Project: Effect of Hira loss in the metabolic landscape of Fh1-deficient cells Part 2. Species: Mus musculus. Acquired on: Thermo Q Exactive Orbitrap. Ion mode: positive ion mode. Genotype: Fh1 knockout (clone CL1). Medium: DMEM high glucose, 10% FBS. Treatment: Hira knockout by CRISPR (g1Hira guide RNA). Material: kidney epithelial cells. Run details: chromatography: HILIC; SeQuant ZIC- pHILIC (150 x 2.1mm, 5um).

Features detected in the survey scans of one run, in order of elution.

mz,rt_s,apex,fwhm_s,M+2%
383.217,67,4.3e5,70,-
342.202,67,3.3e5,24,-
228.123,67,2.8e5,69,-
288.253,67,2.6e5,69,-
365.207,67,2.1e5,68,-
347.170,68,2.8e5,5,-
812.544,69,7.9e5,12,-
876.557,69,7.3e5,6,-
838.557,69,6.3e5,6,-
476.306,69,3.9e5,70,-
339.290,69,3.6e5,6,-
762.529,70,1.4e6,9,-
475.297,70,6.8e5,12,-
880.587,70,6.6e5,7,-
878.574,70,5.7e5,10,-
836.545,70,4.7e5,10,-
884.543,70,3.7e5,5,-
344.228,70,2.2e5,71,-
494.348,72,1.1e6,9,-
645.429,72,9.0e5,6,-
667.442,72,7.5e5,9,-
776.555,72,7.3e5,7,-
705.450,72,7.0e5,9,-
833.065,72,6.4e5,7,-
799.522,72,5.6e5,9,-
792.553,72,5.6e5,14,-
814.556,72,5.5e5,9,-
830.574,72,5.2e5,9,-
781.039,72,5.1e5,6,-
802.551,72,4.8e5,9,-
735.461,72,4.6e5,14,-
661.424,72,4.4e5,10,-
807.521,73,1.4e6,9,-
609.401,73,1.3e6,12,-
587.388,73,1.3e6,9,-
610.184,73,1.3e6,9,44
663.453,73,1.3e6,9,-
726.541,73,1.2e6,15,-
742.537,73,1.2e6,15,-
816.590,73,1.2e6,14,-
860.616,73,1.1e6,11,-
714.543,73,9.6e5,16,-
854.575,73,9.5e5,10,-
760.510,73,9.5e5,10,-
689.457,73,9.2e5,11,-
755.496,73,8.9e5,10,-
121.028,73,8.9e5,14,-
858.602,73,8.2e5,9,-
777.507,73,7.8e5,8,-
774.544,73,7.6e5,14,-
767.025,73,7.0e5,8,-
125.000,73,6.9e5,15,-
863.634,73,6.8e5,9,-
868.641,73,6.5e5,14,-
703.472,73,6.4e5,8,-
700.487,73,6.1e5,12,-
856.584,73,5.9e5,10,-
672.448,73,5.7e5,9,-
603.059,73,5.6e5,10,-
714.504,73,5.5e5,10,-
706.453,73,5.5e5,8,-
669.423,73,5.5e5,8,-
681.457,73,5.3e5,5,-
820.583,73,5.1e5,12,-
842.626,73,5.0e5,12,-
87.509,73,4.7e5,14,-
688.442,73,4.4e5,9,-
877.090,73,4.4e5,10,-
852.557,73,4.4e5,7,-
559.033,73,4.1e5,5,-
71.084,73,3.8e5,11,-
90.066,73,3.6e5,6,-
86.950,73,2.4e5,11,-
796.583,74,1.5e6,12,-
184.073,74,1.4e6,14,-
722.512,74,1.3e6,14,-
167.034,74,1.2e6,12,-
87.398,74,1.1e6,15,-
764.523,74,9.5e5,16,-
711.469,74,9.2e5,11,-
733.486,74,9.1e5,11,-
811.051,74,8.4e5,6,-
829.530,74,8.3e5,11,-
824.615,74,8.2e5,7,-
752.520,74,8.2e5,12,-
739.505,74,8.0e5,9,-
650.439,74,8.0e5,16,-
821.534,74,7.7e5,12,-
738.506,74,7.6e5,15,-
734.495,74,7.6e5,7,-
81.169,74,7.5e5,12,-
573.708,74,7.4e5,9,-
87.176,74,7.1e5,11,-
676.493,74,6.9e5,12,-
688.526,74,6.8e5,15,-
862.631,74,6.6e5,16,-
874.571,74,6.3e5,8,-
261.149,74,6.2e5,9,-
84.061,74,6.0e5,12,-
738.542,74,6.0e5,12,-
81.282,74,5.8e5,12,-
723.000,74,5.7e5,9,-
822.598,74,5.7e5,12,-
460.294,74,5.6e5,19,-
728.557,74,5.6e5,16,-
526.432,74,5.6e5,9,-
769.513,74,5.5e5,6,-
757.591,74,5.3e5,8,-
588.718,74,5.2e5,8,-
84.507,74,4.7e5,9,-
846.578,74,4.6e5,10,-
89.842,74,4.1e5,8,-
71.085,74,3.2e5,9,-
84.396,75,1.5e6,12,-
81.170,75,1.3e6,14,-
692.558,75,1.2e6,15,-
634.453,75,1.1e6,11,-
84.395,75,1.0e6,14,-
113.133,75,9.9e5,12,-
738.950,75,9.4e5,14,-
778.574,75,9.4e5,12,-
84.508,75,9.2e5,14,-
84.620,75,9.0e5,15,-
87.511,75,8.8e5,12,-
565.375,75,7.7e5,8,-
690.506,75,7.6e5,14,-
824.568,75,6.5e5,8,-
561.361,75,6.5e5,12,-
527.661,75,6.4e5,15,-
81.504,75,6.3e5,14,-
490.330,75,6.2e5,12,-
868.592,75,5.5e5,10,-
84.619,75,5.2e5,14,-
415.325,75,5.1e5,14,-
78.280,75,4.6e5,11,-
87.174,75,3.4e5,11,-
89.841,75,2.4e5,8,-
189.641,75,2.2e5,6,-
775.603,77,1.6e6,14,-
590.426,77,1.3e6,14,-
81.506,77,1.1e6,14,-
754.574,77,1.1e6,12,-
676.547,77,9.3e5,14,-
780.589,77,8.5e5,14,-
743.541,77,8.3e5,10,-
851.545,77,7.5e5,11,-
424.363,77,6.5e5,15,-
425.363,77,6.1e5,9,-
498.310,77,5.5e5,14,-
299.258,77,5.0e5,11,-
86.952,77,4.4e5,11,-
647.409,77,4.3e5,10,-
478.353,77,4.0e5,9,-
790.540,77,3.0e5,10,-
78.278,77,2.3e5,10,-
844.641,77,2.2e5,11,-
689.559,78,1.3e6,17,-
330.246,78,1.2e6,12,-
585.360,78,1.2e6,10,-
692.523,78,1.0e6,10,-
678.476,78,8.9e5,11,-
782.474,78,8.1e5,14,-
376.191,78,7.2e5,17,-
468.390,78,7.1e5,11,-
336.311,78,5.7e5,15,-
71.086,78,5.7e5,10,-
726.505,78,5.5e5,11,-
446.179,78,5.3e5,5,-
556.442,78,5.0e5,11,-
731.576,78,3.6e5,15,-
689.531,78,3.2e5,6,-
738.449,79,1.4e6,15,-
399.248,79,1.1e6,17,-
205.086,79,6.4e5,16,-
512.416,79,6.2e5,15,-
368.316,79,3.8e5,11,-
721.588,79,3.7e5,10,-
417.357,80,1.1e6,16,-
380.337,80,1.1e6,14,-
267.172,80,7.9e5,15,-
732.584,80,7.8e5,9,-
438.379,80,7.0e5,9,-
465.286,80,6.0e5,14,-
717.438,80,5.7e5,14,-
419.373,80,5.6e5,13,-
394.317,80,4.8e5,10,-
705.584,82,1.2e6,17,-
436.400,82,1.1e6,17,-
273.185,82,1.1e6,16,-
443.273,82,9.3e5,13,-
260.167,82,8.3e5,7,-
406.353,82,7.8e5,15,-
824.484,82,7.7e5,14,-
227.200,82,6.9e5,10,-
482.405,82,6.4e5,22,-
525.307,82,6.4e5,12,-
818.522,82,6.2e5,10,-
394.353,82,6.0e5,16,-
293.175,82,6.0e5,11,-
312.217,82,5.9e5,11,-
